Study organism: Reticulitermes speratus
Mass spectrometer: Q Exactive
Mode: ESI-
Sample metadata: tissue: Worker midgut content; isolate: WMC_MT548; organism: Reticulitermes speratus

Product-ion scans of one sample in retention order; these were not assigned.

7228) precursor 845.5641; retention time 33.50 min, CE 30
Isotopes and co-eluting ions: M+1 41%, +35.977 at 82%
mz: 61.9867,77.9763,146.9369,195.8799,455.5002,459.1931
RelativeIntensity: 100,23,60,26,30,30

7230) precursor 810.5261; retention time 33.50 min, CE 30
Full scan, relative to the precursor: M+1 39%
mz: 78.9578,146.9365,152.9947,283.2638,286.2413,362.1261,484.1110,600.3869,718.8466,723.5001
RelativeIntensity: 18,13,40,100,14,12,14,14,13,26

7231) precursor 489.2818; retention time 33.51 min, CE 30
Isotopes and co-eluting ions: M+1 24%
mz: 66.9812,70.0938,102.9471,104.1123,113.8838,146.9372,148.0707,174.9544,190.9276,332.6980,357.3120,401.3025,445.2918,489.2818
RelativeIntensity: 2,3,12,3,3,42,4,5,24,4,18,15,25,100

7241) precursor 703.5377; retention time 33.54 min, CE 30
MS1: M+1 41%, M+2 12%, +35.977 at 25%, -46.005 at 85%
mz: 52.9858,58.9000,78.9577,101.1114,102.9473,140.0103,146.9369,182.0087,190.9274,223.0874,583.2855,703.5364
RelativeIntensity: 7,8,48,9,17,100,26,10,11,19,10,42

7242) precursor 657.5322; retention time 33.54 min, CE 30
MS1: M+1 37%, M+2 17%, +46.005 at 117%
mz: 57.0522,63.0617,66.9054,124.0155,170.8094,359.6750,429.3147,484.0585,657.5333
RelativeIntensity: 8,8,7,100,10,8,8,11,51

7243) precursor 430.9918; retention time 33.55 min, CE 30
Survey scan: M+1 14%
mz: 79.9376,90.0524,98.1372,225.2714,230.9859,262.3050,289.9858,294.0758,294.8648
RelativeIntensity: 45,45,45,54,100,52,49,50,60

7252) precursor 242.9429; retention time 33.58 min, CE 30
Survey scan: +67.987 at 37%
mz: 52.9724,56.9863,91.9747,115.9185,118.9648,130.9817,146.9596,149.0817,152.9036,158.9769,174.9547,189.0071,220.7826,230.1313
RelativeIntensity: 3,4,4,5,8,10,71,5,20,10,100,16,4,5

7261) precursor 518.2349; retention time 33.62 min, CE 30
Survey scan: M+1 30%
mz: 103.9189,108.9750,110.8457,118.0483,162.9509,174.9552,385.2577,386.2616,415.2331,416.2381,417.2430,429.2488,430.2501,447.2222,460.2294,473.2389,474.2361,518.2336
RelativeIntensity: 10,7,6,7,10,10,67,13,100,37,7,66,25,10,10,48,15,47

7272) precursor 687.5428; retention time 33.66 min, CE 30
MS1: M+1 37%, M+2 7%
mz: 78.9569,82.0770,124.0155,185.0504,190.9286,454.5233,460.8839,687.5427
RelativeIntensity: 7,6,100,7,8,7,7,38

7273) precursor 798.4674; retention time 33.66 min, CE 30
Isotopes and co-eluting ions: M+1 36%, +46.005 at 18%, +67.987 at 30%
mz: 85.9044,88.8622,99.0321,115.0609,128.8367,146.9367,156.1556,204.9283,253.2155,255.2323,279.2321,342.0680,521.3976,714.5129
RelativeIntensity: 10,13,12,12,12,19,12,14,12,100,78,14,13,30

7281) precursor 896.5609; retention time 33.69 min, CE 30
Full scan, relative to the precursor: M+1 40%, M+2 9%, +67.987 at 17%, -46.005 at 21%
mz: 67.0540,112.9842,136.1458,285.2268,445.8645
RelativeIntensity: 16,100,15,16,18

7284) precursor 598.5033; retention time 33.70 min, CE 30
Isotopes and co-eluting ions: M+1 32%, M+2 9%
mz: 161.9899,222.2224,238.2161,253.2529,281.2487,299.2587,324.2894,335.3404,340.2851,396.7929,533.5648,552.4979,553.5000
RelativeIntensity: 5,6,10,21,6,6,11,5,6,6,6,100,16

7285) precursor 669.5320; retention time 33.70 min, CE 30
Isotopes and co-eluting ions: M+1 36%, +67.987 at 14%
mz: 78.9574,124.0154,131.0307,146.9371,172.8919,235.9072,429.0546,669.5342
RelativeIntensity: 7,100,5,6,5,6,7,41

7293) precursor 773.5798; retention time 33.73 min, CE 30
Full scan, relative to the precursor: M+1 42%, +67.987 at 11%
mz: 78.9577,168.0417,169.0452,279.2320,713.5588,713.6895,714.5628
RelativeIntensity: 48,73,2,3,100,2,32

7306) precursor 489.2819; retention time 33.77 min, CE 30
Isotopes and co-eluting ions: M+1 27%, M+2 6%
mz: 102.9469,146.9369,147.9395,174.9546,190.9270,357.3134,401.3027,402.3023,434.8204,445.2925,446.2913,489.2806
RelativeIntensity: 20,71,4,8,47,32,29,5,5,33,5,100

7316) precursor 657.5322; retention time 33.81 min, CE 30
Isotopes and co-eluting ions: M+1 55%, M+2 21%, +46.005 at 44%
mz: 124.0153,177.1241,209.1660,248.8332,295.3264,426.1288,503.9488,657.5330
RelativeIntensity: 100,11,9,9,10,13,12,64

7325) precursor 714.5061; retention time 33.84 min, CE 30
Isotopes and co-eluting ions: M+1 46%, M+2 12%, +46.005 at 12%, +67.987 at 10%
mz: 232.0878,255.2322,262.0019,279.2324,280.2360,714.5038
RelativeIntensity: 7,75,7,100,9,18

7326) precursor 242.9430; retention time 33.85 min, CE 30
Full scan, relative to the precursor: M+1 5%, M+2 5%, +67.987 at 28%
mz: 52.0055,55.9598,74.9338,78.9575,95.0611,118.9645,130.9820,146.9595,152.9032,174.9547,189.0071,196.9698
RelativeIntensity: 3,3,4,5,4,9,11,100,18,99,17,5

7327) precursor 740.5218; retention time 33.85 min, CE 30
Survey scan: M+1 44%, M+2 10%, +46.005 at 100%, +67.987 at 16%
mz: 78.9573,140.0099,168.0961,279.2321,280.2357,281.2479,282.2505,304.6846,305.6760,364.3391,528.5690,740.5206
RelativeIntensity: 2,5,2,63,8,100,10,3,3,2,2,15

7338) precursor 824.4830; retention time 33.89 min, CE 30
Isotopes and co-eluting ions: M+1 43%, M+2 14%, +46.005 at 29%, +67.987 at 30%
mz: 78.9573,271.1939,279.2323,280.2348,281.2480,282.2535,395.3608,423.3194,676.0824,740.5269
RelativeIntensity: 4,5,60,8,100,9,7,5,6,30

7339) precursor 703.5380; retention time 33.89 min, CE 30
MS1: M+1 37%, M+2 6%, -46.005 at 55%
mz: 66.9734,78.9577,102.9470,134.0945,140.0103,146.9368,177.9798,190.9258,223.0872,241.2172,242.9891,250.9551,255.9705,260.8914,281.2484,362.7519,588.2700,703.5320
RelativeIntensity: 7,63,12,7,100,26,8,11,13,31,8,9,8,7,15,9,10,54

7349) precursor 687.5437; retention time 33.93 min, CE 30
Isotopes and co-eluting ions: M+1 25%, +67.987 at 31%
mz: 78.9576,124.0155,146.9368,174.9554,502.6868,581.6912,687.5361
RelativeIntensity: 11,100,16,8,9,10,36

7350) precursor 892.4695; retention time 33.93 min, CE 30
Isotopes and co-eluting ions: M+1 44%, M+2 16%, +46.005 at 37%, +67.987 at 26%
mz: 114.9697,157.8127,196.0357,198.8673,210.8136,224.0820,279.2325,280.2368,281.2481,282.2513,290.1438,529.1163,740.5208,741.5157
RelativeIntensity: 9,11,11,9,9,11,88,13,100,17,11,10,68,17

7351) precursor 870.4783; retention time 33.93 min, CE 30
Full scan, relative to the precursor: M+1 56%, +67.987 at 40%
mz: 164.9256,196.0384,202.9638,279.2321,281.2480,297.9969,312.9993,358.8612,560.2252,562.2424,771.5459,870.4805
RelativeIntensity: 28,33,23,69,92,23,24,22,46,42,27,100

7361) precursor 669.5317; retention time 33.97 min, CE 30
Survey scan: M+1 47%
mz: 78.9576,124.0154,212.7689,223.1499,543.8407,599.0569,669.5334
RelativeIntensity: 6,100,4,5,5,5,57

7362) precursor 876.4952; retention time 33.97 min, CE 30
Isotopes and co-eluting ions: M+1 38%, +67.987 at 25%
mz: 73.9425,96.9582,205.2398,279.2319,281.2481,282.2492,285.9327,380.0089,549.3929,566.1743,740.5241,741.5327,830.4114
RelativeIntensity: 7,7,8,90,100,14,17,10,8,13,53,12,12

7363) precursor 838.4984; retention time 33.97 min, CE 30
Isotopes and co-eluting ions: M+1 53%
mz: 96.9585,134.1221,171.8246,279.2323,281.2475,282.2505,283.8381,306.7821,409.8584,436.4800,594.7794,740.5245
RelativeIntensity: 100,8,10,98,95,19,9,10,10,11,11,33

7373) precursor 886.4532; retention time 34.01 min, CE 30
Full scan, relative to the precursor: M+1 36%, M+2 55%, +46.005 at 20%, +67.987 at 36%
mz: 78.9576,182.0209,196.0371,279.2326,281.2484,281.9465,285.9781,299.9562,489.1662,530.1965,532.2102,534.2258,550.2224,576.2033,578.2167,794.4412,795.4488,886.4547
RelativeIntensity: 100,17,36,27,18,24,29,29,18,23,47,29,17,73,75,100,27,19

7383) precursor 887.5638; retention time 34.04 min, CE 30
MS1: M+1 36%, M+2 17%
mz: 78.9577,196.0368,241.0117,281.9460,283.2633,285.9777,299.9571,305.2466,532.2082,534.2230,535.2266,576.1987,577.2039,578.2183,579.2243,794.4374,795.4459,887.5742
RelativeIntensity: 100,22,17,18,41,30,15,34,22,21,15,38,26,31,30,35,41,42

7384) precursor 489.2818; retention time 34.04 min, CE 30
mz: 56.9309,82.0604,102.9470,130.9394,146.9370,190.9273,206.9749,321.9952,334.8169,355.4042,357.3130,358.3141,401.3018,445.2923,479.7368,484.4828,489.2820
RelativeIntensity: 4,5,22,4,61,29,5,5,5,5,13,5,15,27,6,5,100

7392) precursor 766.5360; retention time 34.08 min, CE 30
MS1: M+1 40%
mz: 201.8235,281.2474,305.2473,511.6246,766.5327
RelativeIntensity: 16,49,100,19,19

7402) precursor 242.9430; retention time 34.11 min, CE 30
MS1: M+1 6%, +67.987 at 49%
mz: 78.9577,115.9194,130.9823,146.9596,152.9031,158.9762,174.9548,189.0078,196.8936,225.1501
RelativeIntensity: 8,8,11,97,19,8,100,25,8,6

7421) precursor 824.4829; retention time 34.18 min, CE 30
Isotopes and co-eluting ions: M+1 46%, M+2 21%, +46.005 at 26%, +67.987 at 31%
mz: 132.0191,150.0033,166.2166,279.2329,281.2480,470.2887
RelativeIntensity: 14,18,16,89,100,18

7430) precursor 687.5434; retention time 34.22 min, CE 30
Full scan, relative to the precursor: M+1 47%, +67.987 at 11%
mz: 78.9574,102.9476,124.0154,146.9374,174.9544,240.9063,245.8232,303.8883,309.7740,366.1102,385.2304,397.6949,398.2608,672.6957,687.5432
RelativeIntensity: 9,5,100,6,6,6,5,5,5,5,6,5,5,8,39

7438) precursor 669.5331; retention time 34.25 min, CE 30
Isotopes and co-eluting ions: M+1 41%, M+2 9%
mz: 78.9573,124.0154,669.5320
RelativeIntensity: 4,100,44

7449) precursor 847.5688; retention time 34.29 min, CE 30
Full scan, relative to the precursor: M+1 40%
mz: 59.0324,78.9576,146.9367,159.8357,190.9271,223.0012,241.0105,262.8571,279.2322,280.2360,405.2755,406.2784,450.7271,496.5754,552.4211,567.3272,847.5705
RelativeIntensity: 6,26,17,6,10,8,42,8,100,15,81,13,8,8,7,12,72

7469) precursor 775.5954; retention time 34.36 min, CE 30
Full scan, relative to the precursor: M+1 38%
mz: 78.9577,93.9011,102.9471,146.9375,168.0416,181.9444,190.9268,715.5724,716.5771
RelativeIntensity: 90,8,9,9,100,8,10,95,27

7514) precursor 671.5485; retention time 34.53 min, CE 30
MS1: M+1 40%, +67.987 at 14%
mz: 51.0246,78.9574,87.0230,124.0154,341.2704,349.8085,359.3904,410.4746,419.2138,521.9731,671.5464
RelativeIntensity: 3,5,3,100,3,4,4,4,3,4,56

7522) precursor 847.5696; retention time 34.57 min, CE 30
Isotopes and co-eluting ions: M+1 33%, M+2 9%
mz: 78.9576,103.1404,153.1839,197.7659,201.8670,241.0104,276.7809,279.2307,317.2813,317.7974,405.2762,484.9139,847.5651
RelativeIntensity: 41,17,15,18,18,36,19,100,18,18,66,23,75

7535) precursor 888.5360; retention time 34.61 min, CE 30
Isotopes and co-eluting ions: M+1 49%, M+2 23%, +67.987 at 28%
mz: 128.9582,255.2322,281.2489,859.5831,860.2012
RelativeIntensity: 100,87,66,22,23

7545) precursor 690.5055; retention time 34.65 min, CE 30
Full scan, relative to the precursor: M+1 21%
mz: 53.9349,77.9568,96.8773,227.2009,255.2318,283.2635,436.7144
RelativeIntensity: 11,11,12,100,20,34,16

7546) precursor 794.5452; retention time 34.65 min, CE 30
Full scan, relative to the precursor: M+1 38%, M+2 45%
mz: 126.0548,130.8363,132.9389,206.0700,255.2323,256.2364,281.2469,342.0490,391.1228,405.8212,477.2924,657.5726,744.5566
RelativeIntensity: 5,6,6,6,100,7,69,7,7,6,6,6,13

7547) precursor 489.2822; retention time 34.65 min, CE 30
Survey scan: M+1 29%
mz: 102.9471,103.9189,105.9056,146.9372,174.9544,190.9273,237.2183,357.3133,401.3014,432.2929,445.2885,489.2807
RelativeIntensity: 33,9,7,83,7,43,8,9,22,7,22,100

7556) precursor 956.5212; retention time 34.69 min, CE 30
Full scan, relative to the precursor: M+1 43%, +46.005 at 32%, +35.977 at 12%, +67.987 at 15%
mz: 77.8783,108.8792,112.9842,124.0935,302.1670,634.5414,740.7994,814.8345
RelativeIntensity: 11,11,100,13,12,16,16,16

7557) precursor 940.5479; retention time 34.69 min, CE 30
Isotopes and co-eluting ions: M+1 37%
mz: 92.9182,96.9584,96.9679,112.9840,135.1089,136.9083,180.8983,181.8562
RelativeIntensity: 11,18,21,100,10,45,23,11

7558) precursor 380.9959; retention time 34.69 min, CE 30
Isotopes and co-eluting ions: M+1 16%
mz: 52.1235,55.4056,55.5675,57.0474,57.4282,58.2968,60.1320,64.5204,69.6925,76.6068,87.1438,91.5736,118.5056,162.6662,230.9860,300.7065
RelativeIntensity: 49,38,34,34,41,44,44,38,41,45,48,100,50,50,60,54

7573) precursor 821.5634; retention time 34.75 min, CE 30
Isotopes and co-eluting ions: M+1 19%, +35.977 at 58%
mz: 61.9871,89.0135,121.1012,270.1498,319.1288
RelativeIntensity: 100,16,17,18,19

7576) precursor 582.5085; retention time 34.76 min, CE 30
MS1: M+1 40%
mz: 102.9470,103.9186,146.9371,190.9275,207.0504,233.2963,235.9683,307.0537,312.7593,536.4910,563.4609
RelativeIntensity: 27,21,100,30,36,14,16,15,14,18,15

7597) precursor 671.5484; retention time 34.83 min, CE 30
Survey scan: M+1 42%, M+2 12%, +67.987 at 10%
mz: 78.9573,124.0155,607.5625,671.5474
RelativeIntensity: 8,100,6,71

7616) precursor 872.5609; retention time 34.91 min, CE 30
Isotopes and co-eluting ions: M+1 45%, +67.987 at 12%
mz: 89.0229,108.0285,112.9840,131.8941,137.0300,233.7529,568.4660,734.7681
RelativeIntensity: 21,13,100,14,18,14,17,16

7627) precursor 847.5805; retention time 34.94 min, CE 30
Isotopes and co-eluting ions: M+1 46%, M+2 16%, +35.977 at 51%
mz: 61.9870,77.0108,128.8257,143.0906,229.7985,259.2939
RelativeIntensity: 100,18,17,17,19,20

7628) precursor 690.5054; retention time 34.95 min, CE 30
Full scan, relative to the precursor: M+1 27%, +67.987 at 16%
mz: 63.0505,123.1568,124.0158,172.0942,227.2005,234.2325,255.2318,283.2635,546.7173,643.7415,664.0026,690.5007
RelativeIntensity: 6,6,7,7,100,7,18,24,8,8,8,7

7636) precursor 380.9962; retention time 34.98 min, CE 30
mz: 54.9740,69.9802,76.0059,130.9909,230.9843,349.0237
RelativeIntensity: 33,36,35,42,100,52

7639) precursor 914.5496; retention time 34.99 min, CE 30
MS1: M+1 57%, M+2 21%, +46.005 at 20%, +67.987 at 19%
mz: 82.0201,128.9580,230.1652,281.2479,282.2511,334.3999,559.8357,770.5688,771.5715
RelativeIntensity: 3,62,4,100,8,3,4,33,11

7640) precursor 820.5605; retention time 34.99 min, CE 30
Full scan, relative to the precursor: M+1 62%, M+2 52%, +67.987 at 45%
mz: 59.9819,78.9152,78.9577,163.8413,281.2478,282.2510,357.9930,506.3248,770.5696,771.5768
RelativeIntensity: 2,2,3,3,100,11,3,6,12,5

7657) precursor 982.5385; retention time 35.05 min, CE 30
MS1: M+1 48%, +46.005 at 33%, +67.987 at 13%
mz: 112.9840,765.3469,888.5682,970.2096
RelativeIntensity: 100,15,14,18

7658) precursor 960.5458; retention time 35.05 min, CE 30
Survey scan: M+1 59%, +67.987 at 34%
mz: 146.9596,174.9549,189.0071,263.2535,519.7224,679.1790
RelativeIntensity: 61,100,19,8,9,11

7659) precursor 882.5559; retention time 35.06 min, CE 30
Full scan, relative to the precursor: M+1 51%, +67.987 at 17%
mz: 78.9575,80.9120,96.9588,96.9681
RelativeIntensity: 36,14,79,100

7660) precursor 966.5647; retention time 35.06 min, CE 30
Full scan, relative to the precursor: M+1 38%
mz: 94.0195,96.9583,96.9679,112.9840,136.9082,178.9762,180.8975,180.9709,327.0439,336.1993,858.4480
RelativeIntensity: 10,20,18,100,31,13,16,13,11,10,13

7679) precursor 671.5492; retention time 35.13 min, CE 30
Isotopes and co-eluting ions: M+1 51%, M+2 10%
mz: 78.9573,124.0154,125.9134,191.2118,271.2609,529.2736,529.3514,671.5482
RelativeIntensity: 4,100,3,3,3,3,4,47

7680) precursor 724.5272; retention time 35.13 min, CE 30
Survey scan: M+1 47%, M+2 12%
mz: 60.9972,82.0344,135.0283,140.0102,279.2326,280.2348,281.2483,337.9303,438.4880,456.7905,462.2938,526.7089,724.5234
RelativeIntensity: 4,4,5,6,100,10,11,5,6,6,7,5,13

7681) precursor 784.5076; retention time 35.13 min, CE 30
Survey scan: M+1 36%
mz: 64.0714,146.9365,198.1809,255.2321,281.2487,640.8196,716.5199
RelativeIntensity: 10,11,12,100,61,12,23

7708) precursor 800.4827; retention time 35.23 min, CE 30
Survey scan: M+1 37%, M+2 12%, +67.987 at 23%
mz: 140.0097,159.8833,255.2324,256.2363,281.2475,282.2516,512.8748,716.5219,717.5263,786.3622
RelativeIntensity: 5,3,100,12,81,7,3,24,6,4

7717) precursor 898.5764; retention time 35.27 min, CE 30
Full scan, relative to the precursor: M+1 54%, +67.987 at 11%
mz: 86.0327,101.1295,112.9842,203.8172,737.0197
RelativeIntensity: 13,11,100,13,17

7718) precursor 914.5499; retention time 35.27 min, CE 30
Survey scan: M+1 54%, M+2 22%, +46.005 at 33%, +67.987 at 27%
mz: 121.1593,128.9579,129.0866,281.2482,770.5720
RelativeIntensity: 14,62,15,100,26

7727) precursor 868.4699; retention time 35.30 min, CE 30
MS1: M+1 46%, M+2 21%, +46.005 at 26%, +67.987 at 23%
mz: 104.0089,150.9494,170.1983,192.0402,197.9054,255.2326,281.2478,364.1278,384.1445,462.0229,716.5189
RelativeIntensity: 23,23,22,23,20,76,100,23,25,24,47

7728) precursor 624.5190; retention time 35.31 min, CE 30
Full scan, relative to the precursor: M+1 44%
mz: 146.9368,205.1597,309.3148,354.3358,380.3523,484.4061,578.5146,579.5143
RelativeIntensity: 16,14,43,26,19,20,100,29

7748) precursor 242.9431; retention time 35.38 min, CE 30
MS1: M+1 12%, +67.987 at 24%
mz: 63.9149,78.9575,82.9719,94.1246,115.9194,118.9640,130.9819,146.9596,152.9030,158.9777,174.8555,174.9548,175.9587,189.0067,196.9691
RelativeIntensity: 5,6,5,5,8,7,6,91,9,7,4,100,5,20,5

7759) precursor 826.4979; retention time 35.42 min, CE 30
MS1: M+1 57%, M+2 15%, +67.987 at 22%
mz: 78.9576,140.0101,281.2479,282.2515,478.2962,742.5380,743.5416
RelativeIntensity: 2,4,100,13,3,14,4

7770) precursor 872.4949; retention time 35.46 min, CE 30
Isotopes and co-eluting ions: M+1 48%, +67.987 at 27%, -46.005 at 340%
mz: 100.0144,117.9767,152.9944,196.0367,281.2486,282.2510,298.0009,396.2531,401.1786,411.2025,497.0945,537.0635,562.2438,872.4942
RelativeIntensity: 8,8,13,17,100,24,9,9,11,14,9,11,34,70

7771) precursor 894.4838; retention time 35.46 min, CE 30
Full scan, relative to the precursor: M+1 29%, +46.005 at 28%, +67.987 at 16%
mz: 113.9258,246.1987,281.2480,282.2518,441.2438,450.2797,522.1336,614.8935,742.5383,743.5325
RelativeIntensity: 4,5,100,10,5,5,4,5,15,6

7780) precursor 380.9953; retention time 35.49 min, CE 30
mz: 63.0992,84.1666,91.5724,91.5773,100.5487,111.1399,116.6408,136.6656,230.9865,299.4713,308.5113,367.0424
RelativeIntensity: 42,43,71,100,50,40,41,49,53,44,41,52

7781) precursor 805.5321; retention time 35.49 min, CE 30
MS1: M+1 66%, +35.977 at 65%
mz: 61.9866,76.0089,84.9276,219.8182,281.2476,282.2504,398.9094,742.5392
RelativeIntensity: 5,4,5,5,100,12,5,11

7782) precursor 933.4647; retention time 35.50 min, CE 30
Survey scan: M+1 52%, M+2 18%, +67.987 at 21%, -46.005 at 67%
mz: 78.9576,245.9262,258.9829,485.0961,534.2289,578.2138,887.4606
RelativeIntensity: 73,24,23,28,34,100,47
